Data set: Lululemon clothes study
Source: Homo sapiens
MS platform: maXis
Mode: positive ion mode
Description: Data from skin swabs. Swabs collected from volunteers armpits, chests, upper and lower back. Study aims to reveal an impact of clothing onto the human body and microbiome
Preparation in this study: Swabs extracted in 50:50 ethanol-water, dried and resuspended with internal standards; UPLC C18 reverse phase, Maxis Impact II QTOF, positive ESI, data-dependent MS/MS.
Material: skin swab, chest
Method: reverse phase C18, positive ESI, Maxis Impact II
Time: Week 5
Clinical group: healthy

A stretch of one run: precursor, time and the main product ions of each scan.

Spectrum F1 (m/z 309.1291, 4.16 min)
123.0425; I=203
150.1064; I=169
183.1181; I=162
193.1419; I=182
197.1395; I=196
207.1306; I=162
228.1545; I=169
228.1785; I=162
229.1573; I=169
233.1478; I=162
281.0244; I=182
285.0751; I=196
307.1924; I=169
309.1308; I=1000

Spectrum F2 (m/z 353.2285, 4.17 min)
117.0664; I=91
136.1188; I=93
175.1042; I=75
177.0862; I=72
195.0980; I=85
221.1195; I=141
237.0931; I=83
241.1086; I=91
247.1074; I=80
285.1053; I=75
303.1606; I=96
335.1672; I=77
338.1708; I=93
353.2285; I=1000

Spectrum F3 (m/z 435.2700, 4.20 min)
125.0922; I=86
202.1056; I=64
213.1166; I=70
222.0860; I=107
237.1238; I=68
337.2011; I=64
355.1668; I=78
381.1619; I=64
399.2606; I=64
419.2273; I=76
433.1642; I=74
433.2201; I=197
433.2551; I=267
435.2714; I=1000

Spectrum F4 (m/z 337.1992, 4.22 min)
107.0799; I=99
125.0610; I=109
141.0891; I=96
155.1078; I=112
173.1308; I=102
207.0361; I=102
211.0933; I=137
242.9211; I=83
249.0774; I=153
257.1788; I=86
315.9384; I=83
318.1476; I=121
335.1418; I=83
337.1984; I=1000

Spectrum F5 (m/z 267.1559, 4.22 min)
85.0978; I=141
109.0341; I=182
123.0470; I=141
144.1069; I=224
153.0265; I=147
167.1075; I=182
188.1185; I=141
210.0905; I=212
213.1177; I=165
233.1814; I=165
248.1181; I=212
249.1780; I=171
259.7369; I=188
267.1555; I=1000

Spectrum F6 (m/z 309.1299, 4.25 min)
99.0253; I=628
99.0530; I=674
117.0838; I=581
183.1129; I=535
185.1424; I=581
207.1366; I=651
215.8771; I=558
221.1109; I=744
230.9185; I=767
249.0808; I=605
251.1500; I=791
291.1122; I=1000
291.1992; I=581
307.1559; I=698

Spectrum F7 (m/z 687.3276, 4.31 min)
167.1051; I=178
184.0709; I=162
224.0732; I=203
245.0654; I=239
263.0806; I=239
301.0945; I=218
317.1718; I=162
319.1003; I=162
417.2344; I=173
471.1891; I=1000
472.1954; I=421
475.2328; I=178
527.1509; I=183
536.2570; I=167

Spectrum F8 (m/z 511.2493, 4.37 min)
159.1095; I=248
189.1262; I=234
242.1277; I=328
250.0438; I=241
253.0666; I=263
259.1281; I=328
269.1254; I=234
284.8809; I=248
303.1754; I=226
325.1738; I=241
431.2712; I=255
479.1400; I=358
509.2697; I=277
511.2568; I=1000

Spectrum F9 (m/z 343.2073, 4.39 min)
81.0703; I=162
99.0413; I=157
108.0923; I=172
121.1066; I=152
125.1037; I=167
155.1033; I=216
163.0779; I=225
203.0501; I=152
209.1107; I=162
263.0604; I=142
296.2286; I=142
324.1691; I=167
341.1833; I=147
343.2107; I=1000

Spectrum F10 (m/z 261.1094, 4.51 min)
101.0531; I=265
107.1193; I=257
113.0589; I=1000
114.0631; I=230
115.0607; I=230
118.0643; I=292
131.0168; I=248
149.0887; I=257
171.0569; I=301
189.0899; I=283
217.1051; I=265
221.1053; I=354
242.0951; I=248
247.9133; I=327

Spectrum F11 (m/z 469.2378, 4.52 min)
169.1167; I=175
183.0970; I=160
225.1084; I=175
250.1225; I=190
267.1136; I=240
274.8366; I=185
283.1557; I=175
313.0714; I=180
327.9772; I=170
423.1658; I=170
466.2539; I=230
467.2204; I=175
467.2601; I=270
469.2401; I=1000

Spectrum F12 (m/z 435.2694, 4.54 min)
95.0842; I=91
167.1105; I=82
181.0495; I=74
210.0824; I=76
217.0818; I=108
238.1161; I=99
282.1414; I=105
293.1621; I=102
353.1366; I=91
415.1915; I=79
433.2243; I=181
433.2515; I=127
433.2813; I=79
435.2705; I=1000

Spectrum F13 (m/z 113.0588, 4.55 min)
113.0271; I=85
113.0590; I=1000
113.0815; I=142
113.1023; I=114

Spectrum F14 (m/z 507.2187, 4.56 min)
197.0219; I=107
209.1560; I=76
211.0641; I=76
227.0516; I=81
258.9765; I=74
260.1508; I=86
265.1035; I=1000
266.1067; I=89
278.1139; I=86
297.3562; I=104
445.1178; I=86
491.6556; I=86
498.4927; I=91
505.2977; I=89

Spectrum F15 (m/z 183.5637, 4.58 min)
120.9834; I=108
124.9902; I=633
131.9754; I=133
143.0013; I=367
161.0116; I=342
163.0256; I=142
165.0924; I=196
172.0571; I=1000
172.0814; I=188
174.8274; I=121
179.0201; I=221
180.0265; I=117
181.0340; I=112
181.0603; I=454

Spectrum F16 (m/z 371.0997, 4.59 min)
113.0587; I=378
153.0977; I=108
163.0237; I=108
208.1088; I=118
213.0372; I=145
249.0602; I=149
258.0734; I=118
275.0786; I=213
298.1567; I=125
325.0898; I=172
329.1933; I=122
343.1079; I=159
369.1277; I=236
371.1005; I=1000

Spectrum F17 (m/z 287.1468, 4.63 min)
99.9848; I=130
113.0604; I=1000
116.0625; I=221
160.9888; I=201
197.0141; I=97
198.0609; I=188
220.1320; I=208
240.2370; I=143
241.2297; I=156
243.2071; I=156
247.0578; I=149
251.1944; I=149
263.0505; I=130
285.2871; I=156

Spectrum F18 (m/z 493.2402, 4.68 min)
175.0626; I=148
203.1125; I=145
215.1787; I=145
219.0580; I=137
249.1080; I=211
250.1194; I=125
267.1232; I=215
276.1656; I=133
347.3300; I=125
393.1494; I=145
437.1224; I=141
484.7449; I=129
491.2506; I=230
493.2411; I=1000

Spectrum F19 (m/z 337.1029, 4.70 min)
84.0906; I=192
143.0572; I=144
163.1107; I=144
189.0624; I=140
194.1205; I=140
224.1300; I=140
227.0643; I=197
237.1059; I=153
246.1572; I=131
326.1475; I=175
335.1790; I=419
335.2198; I=638
335.2591; I=179
337.1001; I=1000

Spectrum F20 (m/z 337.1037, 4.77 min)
168.9405; I=264
173.1362; I=178
187.1394; I=172
193.0481; I=178
202.1087; I=184
204.9983; I=190
218.0919; I=209
222.1011; I=221
237.1824; I=190
297.2470; I=227
302.1736; I=166
319.1291; I=172
321.1351; I=209
337.1030; I=1000

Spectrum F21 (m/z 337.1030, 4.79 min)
107.0677; I=145
132.0514; I=156
151.1015; I=168
154.0385; I=218
203.0556; I=173
227.0584; I=140
239.1403; I=156
245.1241; I=207
247.0798; I=184
303.1960; I=151
307.2284; I=151
319.2347; I=145
335.1756; I=196
337.1044; I=1000

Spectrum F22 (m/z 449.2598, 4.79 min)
121.0430; I=296
133.0684; I=207
134.0660; I=231
139.0460; I=284
139.1141; I=278
151.0721; I=296
194.1261; I=213
207.1024; I=219
300.8391; I=225
322.6718; I=290
323.1192; I=254
431.2535; I=509
447.2374; I=385
449.2605; I=1000

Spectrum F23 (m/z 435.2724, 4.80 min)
121.0342; I=219
175.1152; I=219
177.0416; I=234
180.0726; I=219
226.9144; I=292
277.1724; I=255
286.0517; I=263
304.1712; I=263
377.1145; I=255
390.1459; I=226
394.6787; I=219
396.1320; I=226
433.2539; I=1000
435.2741; I=511

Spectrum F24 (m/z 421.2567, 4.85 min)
109.1133; I=183
121.0977; I=152
171.1010; I=178
249.1501; I=203
251.1060; I=142
257.0771; I=142
270.0897; I=142
295.1940; I=162
359.6816; I=239
372.3917; I=157
402.2513; I=173
413.1726; I=178
419.2491; I=213
421.2566; I=1000

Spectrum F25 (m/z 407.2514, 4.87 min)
97.0613; I=127
109.0613; I=146
121.0363; I=177
139.0459; I=141
172.1210; I=127
272.1424; I=159
312.0043; I=127
371.2204; I=132
374.2462; I=146
389.2482; I=245
390.2411; I=168
395.1295; I=168
396.1793; I=146
407.2568; I=1000

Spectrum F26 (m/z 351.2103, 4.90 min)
107.0842; I=430
113.0592; I=290
137.0616; I=376
157.0686; I=365
165.0571; I=290
223.8378; I=301
235.0498; I=290
249.0840; I=430
261.2254; I=290
274.9771; I=505
296.2316; I=279
317.1731; I=580
320.2044; I=279
351.2135; I=1000

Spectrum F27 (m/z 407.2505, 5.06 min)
97.0987; I=333
117.0817; I=252
122.0429; I=261
139.0493; I=297
163.0777; I=387
215.0354; I=333
363.1497; I=270
387.2797; I=288
389.2462; I=559
390.2404; I=252
400.1892; I=243
401.2257; I=360
405.2260; I=423
407.2510; I=1000

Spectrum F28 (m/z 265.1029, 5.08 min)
116.9630; I=209
119.0789; I=224
167.1126; I=172
229.1724; I=261
230.1925; I=142
237.0411; I=104
240.9108; I=97
242.0838; I=224
247.1106; I=187
247.1670; I=157
247.2108; I=202
249.1591; I=134
265.1035; I=1000

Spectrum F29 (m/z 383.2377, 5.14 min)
86.1022; I=128
125.0947; I=121
218.1010; I=144
229.0915; I=117
229.9456; I=101
316.6971; I=128
330.6769; I=101
340.1743; I=113
343.1301; I=148
350.1638; I=121
351.2154; I=117
368.1384; I=121
381.2619; I=339
383.2397; I=1000

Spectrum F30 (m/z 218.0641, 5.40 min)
105.0326; I=1000
106.0377; I=71
147.9867; I=69
160.9898; I=161
177.0443; I=83
178.9991; I=218
184.0126; I=85
186.0426; I=95
195.0487; I=199
195.1402; I=69
196.0398; I=73
197.0131; I=225
215.0220; I=607
216.0295; I=137

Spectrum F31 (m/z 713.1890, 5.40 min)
160.9954; I=147
179.0033; I=97
267.0474; I=156
285.0648; I=109
338.1071; I=88
369.1937; I=86
397.0574; I=88
399.0756; I=1000
400.0837; I=303
400.2151; I=107
401.0777; I=97
417.0867; I=772
418.0879; I=175
458.6958; I=86

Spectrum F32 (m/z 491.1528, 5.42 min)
105.0327; I=152
106.0358; I=73
149.0581; I=256
160.9894; I=67
215.0218; I=54
267.0551; I=67
285.0653; I=42
334.0959; I=1000
335.0982; I=171
336.0937; I=51
371.0822; I=64
389.0898; I=73
475.1066; I=180
476.1091; I=79

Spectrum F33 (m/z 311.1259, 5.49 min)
81.0666; I=243
117.0547; I=301
142.9393; I=301
149.1298; I=330
197.1146; I=243
203.0582; I=330
247.1703; I=281
269.0923; I=243
291.1565; I=233
293.2092; I=243
294.2110; I=301
309.0948; I=447
309.1311; I=1000
311.1297; I=806

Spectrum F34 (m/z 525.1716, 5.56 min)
83.0457; I=96
106.0523; I=100
212.0700; I=100
237.1644; I=110
283.0788; I=113
359.0100; I=103
383.1641; I=103
395.1815; I=110
450.1461; I=110
474.9687; I=110
479.2795; I=110
484.0917; I=103
523.2850; I=120
525.1768; I=1000

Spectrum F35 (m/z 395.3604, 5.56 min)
125.0925; I=93
155.1033; I=90
195.9591; I=125
197.2017; I=163
198.1840; I=90
198.2080; I=131
239.1497; I=104
253.2314; I=114
311.3297; I=121
315.1928; I=131
372.9803; I=90
377.3546; I=121
393.2639; I=204
395.3640; I=1000

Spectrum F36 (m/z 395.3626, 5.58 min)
124.0435; I=126
153.0221; I=141
191.0036; I=126
198.1846; I=162
199.1727; I=152
205.0929; I=131
259.1187; I=157
269.9986; I=126
273.1821; I=152
349.1178; I=141
371.1483; I=162
393.2361; I=152
393.2644; I=141
395.3656; I=1000

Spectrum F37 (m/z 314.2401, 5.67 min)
125.0945; I=421
149.0577; I=768
195.0621; I=221
204.0100; I=274
231.1636; I=221
245.1955; I=389
255.1964; I=253
271.1772; I=316
280.2474; I=263
294.2160; I=316
296.2784; I=295
297.1473; I=326
297.1885; I=305
314.2370; I=1000

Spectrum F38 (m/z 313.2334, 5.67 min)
109.0925; I=59
121.0977; I=67
149.0579; I=158
179.1384; I=72
191.1134; I=86
209.0846; I=72
221.1910; I=69
263.0892; I=59
292.1294; I=62
293.2172; I=59
294.2199; I=84
295.2214; I=86
311.0623; I=81
313.2332; I=1000

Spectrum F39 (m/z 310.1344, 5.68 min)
93.0732; I=273
141.1272; I=420
186.2008; I=284
223.1382; I=364
227.0372; I=318
235.9664; I=307
251.1943; I=489
272.8427; I=375
291.1194; I=352
291.2461; I=273
292.2520; I=489
293.2135; I=829
308.2238; I=466
310.1373; I=1000

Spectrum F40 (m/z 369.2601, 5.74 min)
173.0577; I=356
175.1678; I=287
211.2007; I=296
228.1098; I=313
235.0710; I=244
260.1227; I=304
263.0925; I=278
269.1447; I=278
281.0984; I=270
283.0886; I=226
308.1400; I=313
327.1660; I=339
348.6931; I=374
369.2588; I=1000

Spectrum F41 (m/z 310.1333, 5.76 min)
91.0593; I=181
98.9877; I=268
99.0789; I=181
147.0796; I=181
193.0787; I=195
193.1235; I=315
194.1224; I=201
220.8861; I=248
225.1568; I=181
257.0995; I=242
259.0799; I=215
291.2019; I=275
293.2180; I=215
310.1325; I=1000

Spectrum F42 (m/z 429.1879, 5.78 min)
167.0127; I=248
266.1216; I=312
305.2700; I=284
306.3461; I=312
320.2227; I=239
341.8145; I=312
343.1155; I=275
343.2132; I=229
362.0806; I=229
384.8656; I=229
393.1454; I=303
399.1583; I=229
409.3445; I=293
429.1878; I=1000

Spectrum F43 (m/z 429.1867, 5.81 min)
109.0966; I=229
182.0931; I=188
200.0839; I=250
217.1636; I=271
224.1657; I=264
249.0620; I=181
250.0939; I=250
273.1354; I=194
293.1548; I=222
349.2894; I=361
377.3076; I=208
389.0607; I=201
423.1250; I=194
429.1896; I=1000

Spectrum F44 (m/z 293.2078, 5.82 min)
151.0743; I=134
176.1601; I=129
183.0859; I=145
185.1830; I=151
203.0440; I=161
211.1455; I=134
215.1812; I=108
233.1207; I=129
257.2109; I=306
259.1276; I=118
269.0824; I=118
272.1060; I=134
275.1945; I=253
293.2072; I=1000

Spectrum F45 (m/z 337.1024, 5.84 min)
97.1007; I=234
103.0731; I=152
124.0833; I=146
181.0816; I=133
249.0968; I=152
249.1691; I=190
269.2527; I=196
291.2113; I=285
315.0867; I=133
319.1650; I=177
322.9045; I=139
335.2213; I=443
335.2775; I=165
337.1051; I=1000

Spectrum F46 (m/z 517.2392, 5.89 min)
221.1671; I=131
234.0856; I=144
249.0524; I=127
273.0958; I=148
285.0316; I=140
299.1934; I=131
398.2628; I=166
399.2490; I=153
430.1711; I=140
477.8453; I=175
483.3681; I=131
496.1000; I=131
515.2919; I=166
517.2426; I=1000

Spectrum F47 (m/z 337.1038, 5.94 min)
105.0355; I=88
119.0879; I=171
127.1142; I=176
197.0898; I=98
211.1286; I=171
233.1030; I=207
253.2188; I=135
266.1509; I=124
280.2313; I=119
290.1895; I=104
318.2195; I=98
335.1804; I=114
335.2157; I=135
337.1057; I=1000

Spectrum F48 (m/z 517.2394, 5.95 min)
89.0561; I=275
93.0311; I=248
243.1453; I=257
243.1950; I=367
244.0436; I=257
345.1918; I=284
454.1437; I=266
481.2873; I=284
481.3528; I=248
498.4992; I=257
514.2643; I=321
515.2780; I=266
515.3627; I=275
517.2399; I=1000

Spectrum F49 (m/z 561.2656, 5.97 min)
195.0954; I=89
245.1393; I=99
317.1893; I=78
408.8561; I=78
427.2227; I=76
437.7420; I=78
445.0051; I=99
463.2786; I=94
481.3080; I=78
481.3697; I=101
541.2950; I=81
543.3820; I=91
559.3270; I=149
561.2691; I=1000

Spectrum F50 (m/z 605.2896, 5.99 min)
85.0298; I=78
153.0854; I=72
237.1880; I=61
257.8528; I=66
466.7478; I=82
485.2605; I=70
485.3401; I=85
486.3535; I=87
490.4200; I=66
503.2572; I=78
528.1606; I=72
603.3149; I=87
603.4088; I=167
605.2914; I=1000

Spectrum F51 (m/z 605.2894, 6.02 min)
201.1499; I=93
300.8455; I=90
303.1122; I=99
337.1025; I=90
355.2044; I=104
395.2993; I=93
420.9194; I=113
433.1457; I=96
442.3246; I=99
485.3442; I=161
486.3443; I=107
603.3488; I=90
603.4100; I=230
605.2932; I=1000

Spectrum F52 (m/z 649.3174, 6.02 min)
167.0740; I=70
224.0968; I=58
265.1375; I=60
311.2059; I=60
337.1043; I=53
338.1161; I=54
339.1532; I=56
341.1549; I=56
441.3325; I=77
450.1915; I=58
493.2915; I=53
529.3707; I=184
530.3718; I=74
649.3200; I=1000

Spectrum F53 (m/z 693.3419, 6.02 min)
223.1409; I=79
271.1344; I=71
346.2017; I=86
393.2549; I=79
406.0501; I=71
412.1768; I=69
435.1084; I=81
509.3611; I=69
529.3690; I=81
549.3495; I=74
555.8614; I=79
573.3994; I=147
615.5228; I=74
693.3459; I=1000

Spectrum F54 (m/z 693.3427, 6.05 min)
147.0747; I=88
205.1152; I=94
242.8903; I=94
325.2129; I=83
365.1352; I=108
398.1398; I=103
405.2604; I=100
460.2705; I=97
573.3946; I=228
576.3878; I=97
650.1935; I=100
674.7654; I=108
691.2863; I=100
693.3450; I=1000

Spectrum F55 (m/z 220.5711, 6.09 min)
104.9781; I=182
105.0334; I=1000
106.0345; I=182
160.9938; I=210
163.0727; I=175
166.0025; I=203
179.0051; I=266
188.0996; I=238
192.2106; I=189
197.0132; I=357
199.0092; I=182
209.0585; I=266
215.0200; I=280
216.0176; I=210

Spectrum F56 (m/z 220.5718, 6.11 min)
90.9794; I=132
105.0186; I=156
105.0339; I=1000
149.9847; I=112
176.9938; I=112
180.0030; I=137
188.9938; I=122
197.0113; I=185
201.0598; I=146
201.0852; I=171
209.0660; I=151
210.0721; I=146
215.0225; I=410
218.0695; I=229

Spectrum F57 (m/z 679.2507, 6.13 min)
163.1133; I=74
193.1533; I=74
197.0197; I=70
252.2212; I=70
337.1062; I=269
338.1114; I=81
364.2624; I=79
365.1382; I=1000
366.1339; I=127
399.3210; I=72
471.2737; I=68
623.2405; I=81
670.8347; I=92
677.3547; I=70

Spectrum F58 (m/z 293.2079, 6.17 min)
207.1515; I=117
211.0941; I=108
216.0620; I=100
223.1149; I=151
231.1976; I=104
241.1970; I=117
245.8890; I=147
253.8881; I=130
268.8938; I=95
275.1408; I=156
277.2168; I=121
279.9449; I=108
287.1512; I=117
293.2083; I=1000

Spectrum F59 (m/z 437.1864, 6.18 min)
82.0704; I=268
141.1322; I=309
243.1610; I=415
261.1725; I=366
280.1915; I=293
287.0095; I=333
301.1783; I=285
331.2148; I=358
341.2587; I=374
375.2426; I=708
408.0123; I=268
417.2639; I=268
419.1750; I=1000
437.1905; I=553

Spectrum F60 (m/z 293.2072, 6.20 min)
187.9631; I=151
198.8435; I=105
216.7529; I=39
229.1063; I=224
232.0487; I=125
245.1894; I=112
275.1493; I=151
275.2558; I=158
277.2138; I=329
293.2094; I=1000

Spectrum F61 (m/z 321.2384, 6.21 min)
95.0917; I=219
213.1180; I=130
236.0245; I=219
264.1593; I=228
275.1599; I=163
303.2304; I=163
306.9035; I=49
318.0662; I=114
319.2343; I=431
321.2366; I=1000

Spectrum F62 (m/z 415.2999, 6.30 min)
133.0990; I=110
167.0897; I=120
189.0404; I=89
242.0439; I=100
291.1024; I=82
297.2299; I=86
300.8874; I=124
301.1327; I=79
326.1151; I=76
337.1432; I=79
369.2547; I=69
393.1607; I=100
413.2648; I=89
415.3021; I=1000

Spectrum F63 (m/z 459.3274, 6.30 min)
95.0530; I=121
233.1087; I=126
248.0668; I=136
274.8332; I=151
277.0595; I=136
283.2997; I=126
307.1689; I=180
314.1504; I=151
317.1755; I=136
355.0323; I=141
372.3878; I=175
424.8269; I=155
457.3275; I=354
459.3279; I=1000

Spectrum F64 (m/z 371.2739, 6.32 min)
95.0162; I=127
105.0681; I=139
176.9622; I=127
190.9510; I=107
207.0596; I=115
208.9630; I=163
232.9448; I=123
257.1316; I=107
259.1442; I=135
293.1176; I=123
333.8861; I=115
337.1765; I=123
353.1964; I=179
371.2779; I=1000

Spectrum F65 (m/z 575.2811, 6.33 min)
189.1118; I=166
197.0842; I=178
308.8748; I=116
320.2405; I=162
331.1661; I=145
349.1547; I=129
455.3242; I=141
463.2539; I=141
533.6875; I=149
559.3521; I=116
572.4176; I=116
573.3438; I=245
573.3831; I=183
575.2842; I=1000

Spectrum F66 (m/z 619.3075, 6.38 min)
133.0840; I=97
149.0931; I=94
285.1221; I=97
291.2139; I=138
365.1136; I=107
419.2620; I=100
451.7137; I=116
499.3559; I=235
501.3705; I=144
516.3624; I=97
594.3439; I=163
594.6887; I=107
617.3719; I=119
619.3079; I=1000

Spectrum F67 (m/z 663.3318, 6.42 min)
89.0560; I=68
125.0968; I=55
133.0836; I=54
281.2463; I=55
331.2309; I=65
349.2379; I=55
429.2425; I=66
469.3685; I=55
543.3873; I=146
583.4412; I=83
661.3586; I=65
661.3995; I=112
661.4512; I=57
663.3374; I=1000

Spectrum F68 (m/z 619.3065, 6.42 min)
135.1055; I=114
175.1055; I=117
177.1289; I=100
226.1169; I=110
233.1634; I=139
234.1680; I=100
249.0966; I=100
265.1021; I=117
273.2210; I=121
283.1622; I=107
290.1754; I=114
585.4260; I=110
617.3864; I=110
619.3077; I=1000

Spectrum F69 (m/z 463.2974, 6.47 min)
136.1234; I=122
241.0065; I=164
307.2660; I=117
312.1585; I=150
315.2908; I=112
355.1591; I=117
361.1894; I=145
385.2863; I=126
410.3268; I=145
437.2126; I=164
446.3037; I=140
451.7644; I=126
461.2726; I=126
463.3022; I=1000

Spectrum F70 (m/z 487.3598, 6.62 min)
93.0693; I=211
127.1475; I=189
129.0634; I=139
233.0719; I=139
289.1617; I=161
291.2175; I=167
329.1895; I=172
347.8749; I=144
360.8567; I=156
363.2553; I=139
397.8573; I=150
461.7880; I=144
464.2520; I=144
487.3625; I=1000

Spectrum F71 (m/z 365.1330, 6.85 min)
101.0569; I=225
215.0351; I=234
240.9233; I=207
250.9763; I=162
256.8565; I=180
270.0535; I=234
279.1548; I=162
300.1724; I=234
305.2380; I=207
320.0438; I=234
323.1151; I=162
362.7774; I=162
363.3048; I=225
365.1316; I=1000

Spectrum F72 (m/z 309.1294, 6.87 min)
97.0260; I=90
130.8640; I=77
173.1311; I=74
225.1089; I=65
266.7682; I=71
268.8899; I=65
276.8739; I=59
283.0785; I=56
293.2196; I=93
306.0112; I=34
309.1320; I=1000

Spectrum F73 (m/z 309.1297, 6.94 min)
116.9804; I=88
133.0004; I=73
155.1130; I=76
159.0340; I=126
181.9856; I=103
218.1508; I=69
238.1127; I=69
238.8816; I=92
247.1267; I=88
258.8683; I=115
291.1499; I=111
292.1090; I=88
298.1817; I=73
309.1311; I=1000

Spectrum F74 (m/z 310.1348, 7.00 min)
197.2291; I=71
236.8787; I=202
258.8551; I=119
268.2988; I=202
275.2027; I=297
294.2159; I=262
298.9109; I=393
310.1325; I=1000

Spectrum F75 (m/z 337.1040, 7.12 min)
86.0613; I=185
190.9092; I=194
202.8508; I=157
248.8478; I=296
254.8334; I=222
311.1916; I=222
335.1725; I=213
335.2509; I=241
335.2764; I=130
335.3019; I=74
337.1016; I=1000

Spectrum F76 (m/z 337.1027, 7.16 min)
98.1099; I=188
195.0706; I=227
258.8523; I=242
293.1685; I=125
307.1829; I=195
311.1889; I=133
317.1720; I=227
325.8994; I=156
334.8836; I=180
335.1934; I=250
335.2335; I=188
335.2591; I=117
337.1044; I=1000

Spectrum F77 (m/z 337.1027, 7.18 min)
101.0569; I=154
175.0937; I=130
199.0905; I=241
233.0719; I=148
259.1274; I=136
265.1277; I=161
286.0646; I=123
311.1882; I=154
312.1973; I=161
313.8605; I=185
319.2070; I=167
327.1187; I=148
335.2402; I=210
337.1036; I=1000

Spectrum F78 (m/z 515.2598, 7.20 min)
99.1183; I=115
133.0875; I=155
162.9071; I=120
239.1429; I=140
256.9968; I=150
356.3125; I=115
391.2394; I=130
397.2696; I=125
435.3629; I=140
436.3720; I=120
455.2890; I=185
498.4933; I=150
513.3620; I=145
515.2624; I=1000

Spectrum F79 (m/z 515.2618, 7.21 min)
169.0954; I=164
173.1541; I=146
177.1205; I=176
219.0777; I=139
229.1962; I=164
239.1580; I=194
241.1022; I=146
312.2498; I=151
395.3219; I=224
435.2988; I=200
435.3715; I=164
446.1225; I=158
513.3520; I=151
515.2598; I=1000

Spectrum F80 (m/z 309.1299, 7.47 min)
173.1549; I=74
180.8727; I=100
225.0524; I=95
256.8667; I=137
263.2382; I=137
268.1560; I=79
293.1825; I=79
293.2132; I=100
307.2286; I=105
307.3473; I=147
309.1329; I=1000

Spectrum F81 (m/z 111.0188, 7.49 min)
97.0104; I=733
100.0127; I=600
101.0102; I=1000
111.0167; I=222

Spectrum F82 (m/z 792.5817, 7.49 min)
115.1110; I=1000
116.1140; I=186
117.0905; I=668
173.1532; I=447
174.1566; I=279
175.1328; I=536
218.1803; I=193
231.1959; I=500
233.1748; I=614
234.1770; I=218
291.2167; I=254
349.2611; I=200
465.3477; I=164
523.3915; I=182

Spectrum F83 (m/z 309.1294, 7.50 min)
117.0882; I=170
154.0187; I=137
193.1506; I=163
219.8720; I=177
221.9202; I=163
240.9885; I=91
290.8646; I=137
306.1123; I=91
307.1655; I=177
307.1899; I=105
309.1293; I=1000

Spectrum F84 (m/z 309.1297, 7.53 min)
150.9544; I=170
200.8592; I=119
218.8660; I=126
234.8327; I=178
262.8888; I=163
268.9028; I=178
269.2458; I=178
269.2883; I=141
294.8620; I=141
307.1512; I=163
309.1327; I=1000

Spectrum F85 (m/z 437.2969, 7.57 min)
81.0686; I=189
100.0786; I=213
115.1099; I=197
116.1163; I=205
170.0323; I=142
173.1366; I=118
173.1549; I=268
252.8736; I=110
282.8880; I=134
339.2753; I=126
343.7837; I=181
352.8150; I=299
429.2887; I=268
437.3009; I=1000

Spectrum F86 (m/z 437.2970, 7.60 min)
151.0965; I=250
173.1521; I=535
231.2063; I=411
265.7155; I=375
313.1276; I=589
313.1946; I=554
325.7987; I=535
359.7913; I=232
373.8304; I=411
437.2935; I=1000

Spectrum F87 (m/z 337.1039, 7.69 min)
274.8134; I=89
317.2181; I=45
335.2554; I=89
337.1018; I=1000

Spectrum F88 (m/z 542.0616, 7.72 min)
81.0306; I=246
101.0937; I=118
115.1092; I=346
117.0900; I=1000
118.0940; I=133
173.1527; I=587
175.1337; I=617
231.2009; I=172
233.1742; I=152
234.1770; I=130
349.2517; I=106
369.2638; I=118
407.2988; I=123
429.2734; I=174

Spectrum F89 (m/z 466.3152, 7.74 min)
115.1033; I=203
117.0903; I=274
174.1335; I=186
175.1310; I=177
258.8683; I=230
261.1161; I=327
283.0450; I=168
331.9527; I=239
333.1657; I=310
383.3130; I=257
432.6989; I=168
445.2915; I=177
455.8297; I=230
466.3142; I=1000

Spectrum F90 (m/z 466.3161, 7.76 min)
115.1129; I=62
116.1140; I=56
173.1232; I=44
194.1482; I=40
243.1698; I=51
311.2802; I=47
348.1763; I=51
371.2397; I=40
383.3157; I=51
387.2599; I=71
389.2297; I=40
429.0858; I=52
455.3280; I=44
466.3182; I=1000

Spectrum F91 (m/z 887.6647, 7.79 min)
101.1172; I=149
115.1099; I=317
159.1371; I=168
173.1533; I=1000
175.1328; I=252
231.1943; I=579
233.1706; I=149
289.2307; I=262
290.2469; I=144
425.3076; I=228
541.3980; I=149
745.8605; I=188
815.5690; I=213
887.6680; I=272
